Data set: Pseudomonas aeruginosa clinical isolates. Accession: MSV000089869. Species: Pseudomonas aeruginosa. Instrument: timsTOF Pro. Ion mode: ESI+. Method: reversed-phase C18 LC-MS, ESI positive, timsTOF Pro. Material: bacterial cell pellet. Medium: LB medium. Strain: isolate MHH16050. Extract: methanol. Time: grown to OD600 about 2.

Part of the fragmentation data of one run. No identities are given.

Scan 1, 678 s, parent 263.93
mass/charge & relative abundance % \\
232.88 & 100 \\
105.43 & 83 \\
91.53 & 81 \\
117.33 & 69 \\
190.93 & 47 \\
263.93 & 27 \\
155.09 & 26 \\
177.97 & 21 \\
204.90 & 20 \\
217.88 & 20 \\
70.73 & 19 \\
129.24 & 14 \\
233.88 & 12 \\
201.88 & 12 \\

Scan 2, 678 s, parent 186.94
mass/charge & relative abundance % \\
61.75 & 100 \\
186.94 & 99 \\
75.64 & 19 \\
127.28 & 15 \\
99.47 & 13 \\
65.74 & 12 \\
163.08 & 10 \\
63.73 & 9 \\
143.14 & 6 \\
90.52 & 6 \\
62.74 & 6 \\
144.13 & 6 \\
59.79 & 5 \\
119.25 & 5 \\

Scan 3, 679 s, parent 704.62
mass/charge & relative abundance % \\
70.73 & 100 \\
72.72 & 39 \\
86.62 & 27 \\
74.69 & 25 \\
666.30 & 23 \\
474.62 & 22 \\
120.32 & 20 \\
101.47 & 19 \\
84.58 & 19 \\
224.92 & 18 \\
244.87 & 17 \\
476.10 & 17 \\
342.21 & 16 \\
416.89 & 16 \\

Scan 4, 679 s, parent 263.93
mass/charge & relative abundance % \\
91.53 & 100 \\
232.88 & 88 \\
105.43 & 81 \\
117.33 & 78 \\
190.93 & 49 \\
263.93 & 28 \\
155.09 & 27 \\
177.97 & 22 \\
204.90 & 18 \\
70.73 & 16 \\
201.88 & 16 \\
217.88 & 16 \\
202.89 & 15 \\
233.88 & 15 \\

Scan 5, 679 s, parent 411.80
mass/charge & relative abundance % \\
70.73 & 100 \\
71.72 & 12 \\
212.86 & 11 \\
184.96 & 9 \\
120.32 & 8 \\
349.22 & 7 \\
84.62 & 6 \\
244.87 & 6 \\
110.39 & 6 \\
197.92 & 6 \\
53.81 & 6 \\
120.29 & 5 \\
322.06 & 5 \\
178.91 & 5 \\

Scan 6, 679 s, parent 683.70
mass/charge & relative abundance % \\
239.79 & 100 \\
70.73 & 76 \\
210.93 & 76 \\
353.24 & 72 \\
183.02 & 72 \\
116.34 & 71 \\
211.84 & 62 \\
325.08 & 62 \\
326.15 & 47 \\
240.80 & 38 \\
257.81 & 29 \\
228.91 & 29 \\
95.47 & 25 \\
211.93 & 19 \\

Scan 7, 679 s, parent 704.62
mass/charge & relative abundance % \\
72.73 & 100 \\
70.73 & 66 \\
476.10 & 62 \\
525.93 & 34 \\
86.62 & 29 \\
120.32 & 28 \\
426.00 & 18 \\
185.03 & 18 \\
643.48 & 16 \\
71.72 & 14 \\
144.14 & 13 \\
475.63 & 13 \\
74.69 & 12 \\
322.09 & 12 \\

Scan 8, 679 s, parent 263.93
mass/charge & relative abundance % \\
232.88 & 100 \\
91.53 & 74 \\
105.43 & 68 \\
117.33 & 63 \\
190.93 & 46 \\
263.93 & 31 \\
155.09 & 21 \\
204.90 & 17 \\
177.97 & 16 \\
233.88 & 16 \\
217.88 & 15 \\
201.88 & 15 \\
178.97 & 14 \\
202.89 & 14 \\

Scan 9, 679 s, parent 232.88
mass/charge & relative abundance % \\
91.53 & 100 \\
201.88 & 93 \\
232.88 & 68 \\
105.43 & 48 \\
117.33 & 48 \\
217.88 & 40 \\
190.93 & 30 \\
202.89 & 30 \\
177.97 & 26 \\
167.01 & 23 \\
115.33 & 21 \\
204.90 & 21 \\
188.92 & 19 \\
176.97 & 17 \\

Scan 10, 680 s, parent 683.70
mass/charge & relative abundance % \\
70.73 & 100 \\
210.93 & 84 \\
239.79 & 72 \\
211.84 & 61 \\
353.24 & 54 \\
183.02 & 52 \\
325.08 & 46 \\
116.34 & 29 \\
326.15 & 24 \\
86.62 & 19 \\
95.47 & 16 \\
120.32 & 15 \\
559.47 & 13 \\
257.81 & 13 \\

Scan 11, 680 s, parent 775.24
mass/charge & relative abundance % \\
70.73 & 100 \\
169.07 & 80 \\
344.22 & 34 \\
244.87 & 29 \\
291.93 & 26 \\
196.95 & 25 \\
510.13 & 25 \\
72.72 & 24 \\
258.87 & 24 \\
226.86 & 20 \\
265.87 & 20 \\
586.53 & 20 \\
136.20 & 20 \\
409.77 & 20 \\

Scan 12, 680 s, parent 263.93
mass/charge & relative abundance % \\
232.88 & 100 \\
91.53 & 73 \\
105.43 & 63 \\
117.33 & 62 \\
190.93 & 43 \\
263.93 & 33 \\
155.09 & 19 \\
233.88 & 17 \\
177.97 & 15 \\
217.88 & 15 \\
204.90 & 15 \\
202.89 & 13 \\
178.97 & 13 \\
201.88 & 12 \\

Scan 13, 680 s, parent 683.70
mass/charge & relative abundance % \\
239.80 & 100 \\
70.73 & 84 \\
183.02 & 73 \\
211.84 & 57 \\
210.93 & 56 \\
116.34 & 42 \\
325.08 & 39 \\
353.23 & 35 \\
326.15 & 29 \\
257.81 & 29 \\
95.47 & 22 \\
354.24 & 21 \\
184.02 & 17 \\
117.34 & 15 \\

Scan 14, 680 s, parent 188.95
mass/charge & relative abundance % \\
188.95 & 100 \\
171.01 & 40 \\
91.53 & 15 \\
118.32 & 10 \\
172.01 & 6 \\
154.08 & 6 \\
169.01 & 5 \\
89.53 & 4 \\
101.45 & 4 \\
117.31 & 4 \\
81.58 & 4 \\
125.23 & 4 \\
179.95 & 4 \\
63.73 & 4 \\

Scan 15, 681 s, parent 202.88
mass/charge & relative abundance % \\
184.93 & 100 \\
202.89 & 33 \\
130.23 & 18 \\
77.64 & 10 \\
97.41 & 7 \\
130.21 & 7 \\
59.80 & 7 \\
102.42 & 7 \\
140.15 & 7 \\
98.41 & 6 \\
157.07 & 6 \\
200.88 & 6 \\
99.41 & 6 \\
185.94 & 6 \\

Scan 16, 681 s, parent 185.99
mass/charge & relative abundance % \\
61.75 & 100 \\
90.52 & 10 \\
99.47 & 10 \\
75.64 & 8 \\
98.39 & 7 \\
132.20 & 6 \\
116.32 & 6 \\
77.64 & 5 \\
129.22 & 5 \\
65.74 & 5 \\
79.61 & 5 \\
127.28 & 5 \\
70.73 & 4 \\
62.71 & 4 \\

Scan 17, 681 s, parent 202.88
mass/charge & relative abundance % \\
184.93 & 100 \\
202.88 & 37 \\
130.23 & 19 \\
185.93 & 18 \\
85.49 & 10 \\
158.05 & 8 \\
105.41 & 7 \\
129.23 & 7 \\
157.08 & 7 \\
159.05 & 6 \\
130.20 & 5 \\
103.43 & 5 \\
111.36 & 5 \\
61.75 & 5 \\

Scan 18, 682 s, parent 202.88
mass/charge & relative abundance % \\
184.93 & 100 \\
202.88 & 38 \\
185.93 & 27 \\
84.62 & 14 \\
89.48 & 11 \\
156.07 & 9 \\
120.29 & 8 \\
88.49 & 6 \\
59.75 & 5 \\
57.74 & 5 \\
129.73 & 5 \\
119.28 & 5 \\
149.09 & 5 \\
80.56 & 5 \\

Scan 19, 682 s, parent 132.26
mass/charge & relative abundance % \\
86.62 & 100 \\
91.47 & 18 \\
69.74 & 16 \\
86.80 & 12 \\
86.84 & 10 \\
75.65 & 8 \\
70.73 & 8 \\
87.61 & 7 \\
115.33 & 7 \\
77.64 & 7 \\

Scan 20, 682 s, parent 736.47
mass/charge & relative abundance % \\
70.73 & 100 \\
84.58 & 29 \\
244.87 & 26 \\
86.62 & 24 \\
377.47 & 15 \\
56.83 & 15 \\
343.22 & 15 \\
483.22 & 15 \\
454.86 & 14 \\
228.91 & 14 \\
342.21 & 14 \\
71.72 & 13 \\
73.72 & 13 \\
232.88 & 13 \\

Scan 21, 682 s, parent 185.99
mass/charge & relative abundance % \\
61.75 & 100 \\
127.28 & 33 \\
99.47 & 28 \\
145.17 & 14 \\
89.54 & 13 \\
75.64 & 9 \\
128.28 & 7 \\
79.60 & 6 \\
83.63 & 6 \\
117.34 & 5 \\
62.74 & 4 \\
115.34 & 4 \\
116.32 & 4 \\
92.52 & 3 \\

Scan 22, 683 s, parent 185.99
mass/charge & relative abundance % \\
61.75 & 100 \\
99.47 & 12 \\
127.28 & 11 \\
75.64 & 9 \\
145.17 & 7 \\
130.23 & 3 \\
77.61 & 3 \\
115.34 & 3 \\
62.74 & 3 \\
129.11 & 3 \\
67.74 & 3 \\
163.08 & 2 \\
101.43 & 2 \\
100.46 & 2 \\

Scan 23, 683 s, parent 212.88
mass/charge & relative abundance % \\
212.88 & 100 \\
170.01 & 44 \\
197.90 & 40 \\
169.01 & 33 \\
167.00 & 28 \\
168.00 & 24 \\
140.15 & 19 \\
184.94 & 14 \\
114.32 & 11 \\
68.74 & 10 \\
83.63 & 10 \\
123.28 & 10 \\
61.75 & 9 \\
158.05 & 8 \\

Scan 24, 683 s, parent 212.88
mass/charge & relative abundance % \\
212.88 & 100 \\
167.00 & 40 \\
197.90 & 28 \\
169.01 & 28 \\
140.15 & 17 \\
184.93 & 15 \\
170.01 & 13 \\
168.00 & 12 \\
94.53 & 10 \\
194.89 & 8 \\
132.09 & 6 \\
93.52 & 6 \\
114.32 & 6 \\
69.67 & 6 \\

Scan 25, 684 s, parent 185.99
mass/charge & relative abundance % \\
61.75 & 100 \\
99.47 & 16 \\
127.28 & 13 \\
90.52 & 6 \\
75.64 & 6 \\
89.54 & 4 \\
77.64 & 4 \\
145.17 & 4 \\
55.84 & 3 \\
62.74 & 3 \\
163.08 & 3 \\
83.63 & 2 \\
103.43 & 2 \\
65.75 & 2 \\

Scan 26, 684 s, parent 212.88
mass/charge & relative abundance % \\
167.00 & 100 \\
140.15 & 74 \\
212.88 & 44 \\
169.01 & 42 \\
168.00 & 19 \\
170.01 & 17 \\
114.32 & 12 \\
197.90 & 11 \\
166.00 & 11 \\
184.93 & 8 \\
143.15 & 8 \\
143.14 & 7 \\
154.08 & 7 \\
212.85 & 6 \\

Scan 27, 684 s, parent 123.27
mass/charge & relative abundance % \\
123.27 & 100 \\
80.62 & 49 \\
105.43 & 29 \\
79.64 & 19 \\
78.63 & 19 \\
53.85 & 15 \\
100.35 & 13 \\
95.50 & 12 \\
81.62 & 11 \\
106.28 & 5 \\

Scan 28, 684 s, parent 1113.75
mass/charge & relative abundance % \\
1113.74 & 100 \\
344.22 & 73 \\
939.68 & 39 \\
198.92 & 31 \\
1050.04 & 31 \\
940.72 & 30 \\
642.75 & 29 \\
586.53 & 28 \\
345.23 & 24 \\
72.73 & 24 \\
228.91 & 20 \\
226.86 & 20 \\
244.86 & 19 \\
343.22 & 18 \\

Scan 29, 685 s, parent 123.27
mass/charge & relative abundance % \\
123.27 & 100 \\
80.62 & 46 \\
106.42 & 23 \\
78.63 & 21 \\
105.43 & 20 \\
82.49 & 12 \\
80.61 & 11 \\
52.79 & 11 \\
57.74 & 9 \\
80.63 & 6 \\
111.26 & 6 \\
105.41 & 5 \\

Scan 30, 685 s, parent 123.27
mass/charge & relative abundance % \\
123.27 & 100 \\
80.62 & 65 \\
105.43 & 27 \\
57.74 & 13 \\
64.70 & 10 \\
70.65 & 9 \\
78.62 & 9 \\
52.83 & 9 \\
77.64 & 9 \\
100.36 & 7 \\
110.26 & 6 \\
82.49 & 5 \\
106.43 & 5 \\
80.58 & 5 \\

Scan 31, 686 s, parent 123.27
mass/charge & relative abundance % \\
123.27 & 100 \\
80.62 & 30 \\
106.38 & 13 \\
105.43 & 13 \\
96.48 & 10 \\
81.64 & 9 \\
105.41 & 9 \\
57.74 & 8 \\
110.26 & 8 \\
53.84 & 7 \\
81.62 & 7 \\
99.41 & 7 \\
56.72 & 6 \\
78.63 & 6 \\

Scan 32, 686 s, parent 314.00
mass/charge & relative abundance % \\
167.00 & 100 \\
140.15 & 40 \\
168.00 & 13 \\
267.86 & 13 \\
194.89 & 9 \\
213.85 & 8 \\
141.15 & 8 \\
296.93 & 7 \\
296.72 & 7 \\
127.28 & 6 \\
184.93 & 6 \\
212.84 & 6 \\
168.02 & 6 \\
121.29 & 5 \\

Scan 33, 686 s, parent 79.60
mass/charge & relative abundance % \\
64.71 & 100 \\
47.85 & 21 \\
63.71 & 19 \\
65.70 & 12 \\
79.61 & 12 \\
49.81 & 9 \\
61.75 & 8 \\
66.69 & 7 \\
62.75 & 6 \\
55.29 & 4 \\
48.84 & 3 \\
49.83 & 3 \\
63.73 & 3 \\
47.83 & 3 \\

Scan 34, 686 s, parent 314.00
mass/charge & relative abundance % \\
167.00 & 100 \\
140.15 & 40 \\
267.86 & 21 \\
212.84 & 17 \\
194.88 & 10 \\
184.93 & 10 \\
141.15 & 8 \\
95.53 & 6 \\
166.00 & 6 \\
231.88 & 6 \\
296.93 & 5 \\
105.41 & 5 \\
232.90 & 5 \\
71.63 & 4 \\

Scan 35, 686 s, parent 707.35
mass/charge & relative abundance % \\
70.73 & 100 \\
155.09 & 48 \\
228.91 & 44 \\
116.34 & 39 \\
244.86 & 38 \\
86.62 & 37 \\
310.08 & 26 \\
402.23 & 19 \\
211.93 & 18 \\
383.56 & 17 \\
183.02 & 17 \\
616.17 & 15 \\
278.85 & 15 \\
636.24 & 14 \\

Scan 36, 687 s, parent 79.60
mass/charge & relative abundance % \\
64.71 & 100 \\
79.60 & 38 \\
61.75 & 13 \\
62.75 & 11 \\
47.85 & 10 \\
63.71 & 3 \\
51.80 & 3 \\
61.23 & 2 \\

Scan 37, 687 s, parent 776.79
mass/charge & relative abundance % \\
70.73 & 100 \\
244.85 & 81 \\
216.90 & 36 \\
210.93 & 30 \\
716.63 & 27 \\
126.25 & 24 \\
183.02 & 24 \\
86.62 & 22 \\
630.23 & 22 \\
101.46 & 20 \\
511.93 & 20 \\
302.90 & 19 \\
250.81 & 18 \\
102.46 & 17 \\

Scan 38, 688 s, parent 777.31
mass/charge & relative abundance % \\
70.73 & 100 \\
244.85 & 75 \\
86.62 & 50 \\
216.90 & 37 \\
716.62 & 33 \\
84.58 & 24 \\
120.32 & 19 \\
101.46 & 19 \\
689.20 & 18 \\
586.53 & 18 \\
356.27 & 17 \\
717.65 & 17 \\
674.71 & 16 \\
757.72 & 16 \\

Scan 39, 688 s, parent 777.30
mass/charge & relative abundance % \\
244.86 & 100 \\
70.73 & 54 \\
183.02 & 29 \\
716.62 & 21 \\
86.62 & 20 \\
210.93 & 19 \\
245.85 & 19 \\
127.28 & 18 \\
586.53 & 15 \\
310.08 & 14 \\
718.68 & 14 \\
120.32 & 13 \\
615.15 & 13 \\
101.46 & 13 \\

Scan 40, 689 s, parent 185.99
mass/charge & relative abundance % \\
61.75 & 100 \\
99.47 & 21 \\
105.40 & 19 \\
89.54 & 16 \\
116.32 & 14 \\
129.22 & 14 \\
62.74 & 13 \\
127.28 & 11 \\
45.90 & 10 \\
92.50 & 10 \\
59.79 & 9 \\
68.73 & 9 \\
169.99 & 8 \\
90.52 & 8 \\

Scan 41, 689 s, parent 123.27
mass/charge & relative abundance % \\
80.62 & 100 \\
65.74 & 56 \\
53.85 & 52 \\
77.64 & 45 \\
78.63 & 40 \\
105.41 & 28 \\
79.57 & 20 \\
79.64 & 20 \\
56.72 & 16 \\
79.63 & 15 \\
56.75 & 15 \\
94.52 & 13 \\
55.84 & 12 \\
67.73 & 11 \\

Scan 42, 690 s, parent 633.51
mass/charge & relative abundance % \\
229.86 & 100 \\
70.73 & 78 \\
282.89 & 32 \\
226.87 & 20 \\
380.46 & 18 \\
254.86 & 17 \\
633.48 & 17 \\
196.95 & 16 \\
184.02 & 16 \\
166.03 & 15 \\
222.82 & 15 \\
260.91 & 14 \\
459.86 & 14 \\
133.21 & 13 \\

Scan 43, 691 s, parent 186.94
mass/charge & relative abundance % \\
186.94 & 100 \\
61.75 & 18 \\
99.47 & 9 \\
75.64 & 5 \\
92.52 & 5 \\
144.12 & 4 \\
89.54 & 3 \\
127.28 & 3 \\
63.73 & 3 \\
90.52 & 3 \\
65.74 & 3 \\
184.94 & 3 \\
56.72 & 3 \\
131.23 & 2 \\

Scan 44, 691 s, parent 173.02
mass/charge & relative abundance % \\
173.02 & 100 \\
104.42 & 13 \\
77.64 & 12 \\
144.14 & 11 \\
106.42 & 8 \\
79.64 & 7 \\
130.23 & 6 \\
122.17 & 6 \\
105.41 & 5 \\
143.14 & 5 \\
171.02 & 5 \\
74.64 & 4 \\
72.57 & 4 \\
91.53 & 4 \\

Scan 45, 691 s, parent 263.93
mass/charge & relative abundance % \\
91.53 & 100 \\
105.43 & 86 \\
232.88 & 70 \\
117.33 & 64 \\
190.93 & 41 \\
263.93 & 26 \\
115.33 & 21 \\
177.97 & 20 \\
233.88 & 19 \\
201.88 & 19 \\
217.88 & 18 \\
129.25 & 15 \\
118.33 & 13 \\
70.73 & 13 \\

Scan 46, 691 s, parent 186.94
mass/charge & relative abundance % \\
186.94 & 100 \\
61.75 & 35 \\
116.32 & 13 \\
89.54 & 7 \\
72.69 & 6 \\
73.57 & 5 \\
57.84 & 5 \\
132.20 & 5 \\
70.73 & 4 \\
65.74 & 4 \\
130.21 & 4 \\
85.61 & 3 \\
76.63 & 3 \\
94.50 & 3 \\

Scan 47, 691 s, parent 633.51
mass/charge & relative abundance % \\
229.86 & 100 \\
70.73 & 46 \\
228.91 & 25 \\
130.23 & 18 \\
254.86 & 17 \\
226.87 & 14 \\
72.73 & 11 \\
116.34 & 10 \\
230.87 & 10 \\
282.89 & 10 \\
219.88 & 9 \\
337.22 & 8 \\
87.61 & 8 \\
183.02 & 8 \\

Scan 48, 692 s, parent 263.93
mass/charge & relative abundance % \\
91.53 & 100 \\
105.43 & 100 \\
232.88 & 93 \\
117.33 & 83 \\
190.93 & 45 \\
263.93 & 28 \\
155.09 & 25 \\
177.97 & 24 \\
217.88 & 22 \\
201.88 & 19 \\
178.97 & 17 \\
188.92 & 17 \\
189.92 & 16 \\
202.89 & 16 \\

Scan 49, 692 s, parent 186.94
mass/charge & relative abundance % \\
186.94 & 100 \\
61.75 & 35 \\
144.12 & 7 \\
90.52 & 6 \\
144.16 & 6 \\
125.25 & 5 \\
89.54 & 5 \\
92.52 & 5 \\
59.79 & 5 \\
56.83 & 4 \\
104.42 & 4 \\
75.65 & 4 \\
145.11 & 4 \\
55.84 & 4 \\

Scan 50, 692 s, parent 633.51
mass/charge & relative abundance % \\
70.73 & 100 \\
229.86 & 34 \\
162.06 & 15 \\
254.86 & 14 \\
231.87 & 13 \\
229.91 & 12 \\
459.36 & 11 \\
116.34 & 10 \\
133.21 & 10 \\
374.43 & 10 \\
228.91 & 10 \\
226.87 & 10 \\
343.20 & 10 \\
597.76 & 9 \\

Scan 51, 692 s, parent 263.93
mass/charge & relative abundance % \\
105.43 & 100 \\
117.33 & 76 \\
91.53 & 69 \\
232.88 & 67 \\
190.93 & 41 \\
177.97 & 21 \\
203.89 & 19 \\
129.24 & 17 \\
115.33 & 16 \\
233.88 & 15 \\
204.90 & 14 \\
70.73 & 13 \\
202.89 & 13 \\
92.53 & 12 \\

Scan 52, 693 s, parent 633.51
mass/charge & relative abundance % \\
229.86 & 100 \\
70.73 & 57 \\
183.02 & 18 \\
226.87 & 16 \\
169.01 & 16 \\
130.23 & 13 \\
228.90 & 12 \\
98.51 & 11 \\
216.90 & 10 \\
288.95 & 10 \\
496.84 & 10 \\
133.71 & 10 \\
230.87 & 9 \\
260.91 & 9 \\

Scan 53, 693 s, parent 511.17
mass/charge & relative abundance % \\
70.73 & 100 \\
280.93 & 71 \\
116.34 & 22 \\
252.90 & 11 \\
136.24 & 7 \\
214.91 & 7 \\
69.74 & 7 \\
86.62 & 7 \\
305.10 & 7 \\
429.42 & 6 \\
228.91 & 6 \\
281.93 & 6 \\
326.15 & 6 \\
71.72 & 6 \\

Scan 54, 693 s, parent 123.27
mass/charge & relative abundance % \\
123.27 & 100 \\
80.62 & 16 \\
78.63 & 16 \\
79.64 & 16 \\
106.38 & 15 \\
123.30 & 15 \\
81.55 & 15 \\
96.48 & 13 \\
105.44 & 11 \\
105.40 & 8 \\
104.38 & 6 \\
100.35 & 6 \\

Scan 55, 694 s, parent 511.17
mass/charge & relative abundance % \\
70.73 & 100 \\
280.93 & 40 \\
116.34 & 18 \\
71.72 & 13 \\
281.94 & 10 \\
86.62 & 9 \\
228.91 & 9 \\
447.68 & 8 \\
57.74 & 8 \\
126.29 & 7 \\
323.07 & 7 \\
156.10 & 7 \\
98.39 & 6 \\
497.82 & 6 \\

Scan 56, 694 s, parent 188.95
mass/charge & relative abundance % \\
188.95 & 100 \\
171.01 & 33 \\
172.02 & 10 \\
118.32 & 10 \\
91.53 & 8 \\
116.32 & 6 \\
117.32 & 6 \\
154.08 & 6 \\
169.01 & 6 \\
143.15 & 5 \\
142.15 & 5 \\
77.64 & 5 \\
119.31 & 4 \\
69.73 & 4 \\

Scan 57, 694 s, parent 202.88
mass/charge & relative abundance % \\
184.93 & 100 \\
202.88 & 45 \\
105.40 & 20 \\
185.93 & 15 \\
103.43 & 11 \\
157.07 & 11 \\
82.59 & 11 \\
51.84 & 9 \\
77.64 & 9 \\
130.21 & 9 \\
66.73 & 8 \\
85.49 & 7 \\
65.75 & 6 \\
107.30 & 6 \\

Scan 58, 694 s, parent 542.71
mass/charge & relative abundance % \\
70.73 & 100 \\
169.07 & 47 \\
72.73 & 18 \\
409.78 & 16 \\
228.91 & 13 \\
196.95 & 12 \\
98.48 & 12 \\
58.81 & 12 \\
120.32 & 11 \\
132.26 & 11 \\
86.62 & 10 \\
232.92 & 10 \\
194.88 & 9 \\
304.53 & 9 \\

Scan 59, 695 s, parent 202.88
mass/charge & relative abundance % \\
184.93 & 100 \\
202.88 & 34 \\
130.23 & 12 \\
105.40 & 10 \\
185.93 & 9 \\
116.32 & 8 \\
82.59 & 6 \\
183.93 & 6 \\
67.73 & 6 \\
174.99 & 5 \\
69.61 & 5 \\
86.47 & 4 \\
158.06 & 4 \\
130.21 & 4 \\

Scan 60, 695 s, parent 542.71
mass/charge & relative abundance % \\
70.73 & 100 \\
120.32 & 49 \\
169.07 & 37 \\
196.95 & 34 \\
474.61 & 34 \\
86.62 & 30 \\
246.40 & 27 \\
132.26 & 22 \\
410.79 & 16 \\
72.73 & 15 \\
100.48 & 13 \\
409.77 & 12 \\
216.90 & 12 \\
98.51 & 11 \\

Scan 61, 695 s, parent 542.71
mass/charge & relative abundance % \\
70.73 & 100 \\
86.62 & 29 \\
474.61 & 25 \\
169.07 & 25 \\
246.40 & 23 \\
120.32 & 21 \\
132.25 & 18 \\
395.70 & 14 \\
352.80 & 14 \\
510.14 & 13 \\
140.17 & 12 \\
481.72 & 11 \\
216.90 & 11 \\
196.95 & 10 \\

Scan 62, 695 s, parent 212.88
mass/charge & relative abundance % \\
212.88 & 100 \\
169.01 & 55 \\
170.01 & 41 \\
197.90 & 35 \\
84.57 & 12 \\
98.41 & 12 \\
128.23 & 9 \\
87.48 & 8 \\
144.16 & 8 \\
172.01 & 8 \\
195.96 & 8 \\
155.07 & 7 \\
198.89 & 7 \\
173.02 & 6 \\

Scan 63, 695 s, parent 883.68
mass/charge & relative abundance % \\
86.62 & 100 \\
225.91 & 29 \\
70.73 & 28 \\
136.20 & 27 \\
101.46 & 18 \\
636.10 & 17 \\
110.39 & 17 \\
116.34 & 17 \\
645.31 & 17 \\
216.85 & 16 \\
213.93 & 15 \\
129.28 & 15 \\
229.87 & 15 \\
628.60 & 15 \\

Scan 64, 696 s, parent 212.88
mass/charge & relative abundance % \\
212.88 & 100 \\
170.01 & 79 \\
169.01 & 38 \\
197.89 & 26 \\
91.53 & 16 \\
85.49 & 14 \\
153.06 & 14 \\
117.32 & 13 \\
93.52 & 11 \\
72.73 & 11 \\
115.33 & 10 \\
144.14 & 10 \\
137.12 & 10 \\
129.24 & 9 \\

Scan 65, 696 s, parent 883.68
mass/charge & relative abundance % \\
86.62 & 100 \\
70.73 & 66 \\
72.72 & 58 \\
827.03 & 57 \\
101.46 & 30 \\
883.44 & 26 \\
129.28 & 26 \\
848.16 & 25 \\
803.49 & 23 \\
869.01 & 23 \\
748.45 & 23 \\
590.43 & 21 \\
677.61 & 20 \\
106.41 & 19 \\

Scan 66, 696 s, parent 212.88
mass/charge & relative abundance % \\
212.88 & 100 \\
169.01 & 14 \\
197.90 & 14 \\
170.01 & 12 \\
86.62 & 9 \\
144.16 & 9 \\
144.14 & 7 \\
134.10 & 6 \\
179.81 & 5 \\
67.74 & 5 \\
154.04 & 4 \\
105.41 & 4 \\
129.24 & 4 \\
168.99 & 4 \\

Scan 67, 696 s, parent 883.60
mass/charge & relative abundance % \\
86.62 & 100 \\
70.73 & 68 \\
102.44 & 52 \\
225.91 & 35 \\
216.85 & 27 \\
785.87 & 25 \\
120.32 & 25 \\
668.35 & 24 \\
733.28 & 24 \\
157.13 & 23 \\
609.18 & 21 \\
785.36 & 20 \\
785.71 & 20 \\
827.03 & 20 \\

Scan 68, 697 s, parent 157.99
mass/charge & relative abundance % \\
73.62 & 100 \\
117.24 & 50 \\
61.73 & 29 \\
89.49 & 20 \\
79.58 & 14 \\
158.09 & 12 \\
70.73 & 11 \\
130.24 & 11 \\
141.17 & 11 \\
57.74 & 11 \\
89.48 & 9 \\
139.06 & 7 \\
81.58 & 6 \\
62.21 & 5 \\

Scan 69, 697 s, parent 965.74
mass/charge & relative abundance % \\
86.62 & 100 \\
965.85 & 49 \\
216.85 & 27 \\
965.36 & 26 \\
136.20 & 25 \\
956.01 & 25 \\
129.28 & 22 \\
169.07 & 22 \\
225.91 & 21 \\
326.17 & 21 \\
904.21 & 20 \\
909.89 & 19 \\
963.98 & 18 \\
101.46 & 17 \\

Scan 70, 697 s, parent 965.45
mass/charge & relative abundance % \\
86.62 & 100 \\
101.46 & 53 \\
234.84 & 31 \\
129.28 & 30 \\
229.86 & 28 \\
710.21 & 28 \\
136.20 & 27 \\
84.58 & 26 \\
827.03 & 26 \\
802.20 & 25 \\
199.92 & 24 \\
106.40 & 22 \\
913.63 & 21 \\
677.61 & 21 \\

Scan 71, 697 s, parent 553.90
mass/charge & relative abundance % \\
70.73 & 100 \\
196.95 & 18 \\
71.72 & 14 \\
229.87 & 13 \\
504.03 & 10 \\
296.01 & 10 \\
223.90 & 9 \\
446.74 & 9 \\
73.71 & 8 \\
132.25 & 8 \\
487.25 & 8 \\
525.26 & 8 \\
117.33 & 7 \\
194.91 & 7 \\

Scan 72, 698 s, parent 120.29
mass/charge & relative abundance % \\
79.57 & 100 \\
92.52 & 67 \\
120.29 & 44 \\
65.74 & 21 \\
72.73 & 21 \\
97.42 & 19 \\
103.43 & 17 \\
73.63 & 15 \\
61.71 & 15 \\
120.32 & 12 \\
61.73 & 11 \\
64.70 & 11 \\
63.71 & 10 \\
68.67 & 9 \\

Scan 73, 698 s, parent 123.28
mass/charge & relative abundance % \\
123.27 & 100 \\
105.43 & 65 \\
80.62 & 54 \\
106.43 & 22 \\
96.52 & 15 \\
121.32 & 13 \\
68.19 & 11 \\
96.48 & 10 \\
51.84 & 10 \\
52.83 & 9 \\
105.40 & 9 \\
78.63 & 8 \\
95.51 & 8 \\
79.64 & 7 \\

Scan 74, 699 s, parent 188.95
mass/charge & relative abundance % \\
188.95 & 100 \\
171.02 & 26 \\
118.32 & 13 \\
91.53 & 7 \\
116.32 & 6 \\
117.33 & 5 \\
93.52 & 4 \\
116.34 & 4 \\
111.35 & 4 \\
172.01 & 4 \\
62.74 & 4 \\
145.14 & 4 \\
170.01 & 4 \\
89.54 & 3 \\

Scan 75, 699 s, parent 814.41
mass/charge & relative abundance % \\
86.62 & 100 \\
70.73 & 58 \\
84.58 & 54 \\
129.28 & 43 \\
710.00 & 28 \\
136.20 & 21 \\
686.64 & 18 \\
104.42 & 18 \\
673.63 & 17 \\
102.44 & 17 \\
210.92 & 17 \\
72.73 & 16 \\
780.17 & 15 \\
586.53 & 15 \\

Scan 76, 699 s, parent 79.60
mass/charge & relative abundance % \\
64.71 & 100 \\
79.60 & 64 \\
61.75 & 12 \\
62.75 & 8 \\
63.71 & 8 \\
47.85 & 7 \\
68.67 & 4 \\
64.74 & 4 \\
75.11 & 4 \\
73.63 & 3 \\
61.22 & 3 \\
61.23 & 2 \\

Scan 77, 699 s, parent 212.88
mass/charge & relative abundance % \\
212.88 & 100 \\
170.01 & 36 \\
169.01 & 22 \\
197.89 & 20 \\
140.15 & 18 \\
142.15 & 13 \\
144.15 & 12 \\
72.72 & 8 \\
141.15 & 8 \\
143.14 & 8 \\
95.45 & 7 \\
121.33 & 7 \\
179.03 & 7 \\
118.32 & 6 \\

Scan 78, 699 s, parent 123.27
mass/charge & relative abundance % \\
123.27 & 100 \\
80.62 & 46 \\
79.64 & 37 \\
105.43 & 36 \\
100.35 & 18 \\
56.72 & 14 \\
103.43 & 12 \\
50.84 & 10 \\
51.84 & 10 \\
52.83 & 9 \\
106.38 & 9 \\
101.34 & 8 \\
78.63 & 7 \\

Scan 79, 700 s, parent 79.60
mass/charge & relative abundance % \\
64.71 & 100 \\
79.60 & 46 \\
61.75 & 15 \\
63.71 & 7 \\
62.75 & 7 \\
47.85 & 5 \\
66.18 & 4 \\
49.81 & 3 \\
77.09 & 3 \\
68.67 & 3 \\
61.71 & 3 \\
65.67 & 3 \\
69.62 & 3 \\
51.79 & 2 \\

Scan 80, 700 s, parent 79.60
mass/charge & relative abundance % \\
64.71 & 100 \\
79.60 & 51 \\
61.75 & 14 \\
63.71 & 6 \\
62.75 & 6 \\
47.85 & 5 \\
65.68 & 2 \\

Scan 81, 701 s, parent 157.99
mass/charge & relative abundance % \\
73.62 & 100 \\
117.24 & 61 \\
79.58 & 23 \\
107.34 & 22 \\
73.57 & 16 \\
89.48 & 16 \\
95.53 & 16 \\
90.43 & 15 \\
47.85 & 15 \\
139.06 & 14 \\
75.64 & 11 \\
130.23 & 11 \\
61.73 & 11 \\
103.43 & 10 \\

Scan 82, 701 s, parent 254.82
mass/charge & relative abundance % \\
208.86 & 100 \\
226.84 & 39 \\
128.23 & 32 \\
180.96 & 22 \\
70.73 & 16 \\
129.19 & 16 \\
155.07 & 13 \\
236.81 & 12 \\
209.86 & 11 \\
212.88 & 11 \\
106.40 & 11 \\
254.82 & 10 \\
154.08 & 9 \\
152.08 & 9 \\

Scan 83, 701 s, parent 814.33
mass/charge & relative abundance % \\
86.62 & 100 \\
87.57 & 26 \\
645.12 & 26 \\
110.39 & 25 \\
72.73 & 24 \\
70.73 & 24 \\
102.44 & 21 \\
129.28 & 16 \\
687.50 & 16 \\
584.30 & 15 \\
809.48 & 14 \\
321.00 & 14 \\
756.69 & 14 \\
157.10 & 13 \\

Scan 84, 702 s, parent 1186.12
mass/charge & relative abundance % \\
86.62 & 100 \\
101.46 & 28 \\
908.83 & 20 \\
861.96 & 20 \\
679.60 & 17 \\
1180.78 & 17 \\
99.44 & 16 \\
586.53 & 16 \\
806.14 & 16 \\
456.38 & 15 \\
1133.58 & 14 \\
228.84 & 14 \\
908.56 & 14 \\
134.18 & 13 \\

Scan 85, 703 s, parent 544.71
mass/charge & relative abundance % \\
70.73 & 100 \\
136.20 & 23 \\
155.09 & 20 \\
283.94 & 15 \\
224.84 & 14 \\
187.96 & 12 \\
216.90 & 12 \\
198.95 & 8 \\
138.24 & 8 \\
441.55 & 8 \\
72.73 & 7 \\
81.51 & 7 \\
86.58 & 6 \\
120.33 & 6 \\

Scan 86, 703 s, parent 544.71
mass/charge & relative abundance % \\
70.73 & 100 \\
136.20 & 26 \\
72.72 & 21 \\
212.87 & 14 \\
120.32 & 11 \\
216.90 & 10 \\
155.09 & 9 \\
156.09 & 9 \\
438.59 & 6 \\
224.84 & 6 \\
409.26 & 6 \\
438.09 & 6 \\
120.30 & 5 \\
132.20 & 5 \\

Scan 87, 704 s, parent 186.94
mass/charge & relative abundance % \\
186.94 & 100 \\
61.75 & 16 \\
127.28 & 7 \\
99.47 & 5 \\
129.11 & 4 \\
118.32 & 4 \\
98.39 & 4 \\
65.74 & 3 \\
68.73 & 3 \\
79.60 & 3 \\
62.74 & 2 \\
83.58 & 2 \\
77.64 & 2 \\
73.57 & 2 \\

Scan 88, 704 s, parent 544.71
mass/charge & relative abundance % \\
70.73 & 100 \\
136.20 & 30 \\
183.02 & 19 \\
212.87 & 14 \\
120.32 & 10 \\
155.09 & 9 \\
72.72 & 7 \\
119.30 & 7 \\
530.47 & 7 \\
184.02 & 6 \\
216.90 & 6 \\
186.96 & 5 \\
115.37 & 5 \\
373.95 & 5 \\

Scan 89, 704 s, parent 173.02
mass/charge & relative abundance % \\
173.02 & 100 \\
132.16 & 17 \\
144.14 & 12 \\
91.47 & 11 \\
172.99 & 9 \\
118.32 & 8 \\
77.64 & 7 \\
91.46 & 7 \\
150.05 & 7 \\
102.32 & 7 \\
103.42 & 7 \\
109.31 & 7 \\
89.54 & 7 \\
131.25 & 7 \\

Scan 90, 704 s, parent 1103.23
mass/charge & relative abundance % \\
70.73 & 100 \\
155.09 & 59 \\
212.86 & 50 \\
1103.23 & 50 \\
127.28 & 21 \\
183.02 & 21 \\
86.62 & 18 \\
187.96 & 18 \\
310.01 & 17 \\
123.27 & 11 \\
229.87 & 11 \\
216.90 & 11 \\
725.78 & 11 \\
217.91 & 10 \\

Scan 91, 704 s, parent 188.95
mass/charge & relative abundance % \\
188.95 & 100 \\
171.02 & 47 \\
91.53 & 15 \\
118.32 & 13 \\
172.01 & 9 \\
154.08 & 8 \\
169.01 & 7 \\
116.32 & 7 \\
65.74 & 4 \\
143.15 & 4 \\
145.15 & 4 \\
117.32 & 4 \\
126.14 & 4 \\
168.00 & 3 \\
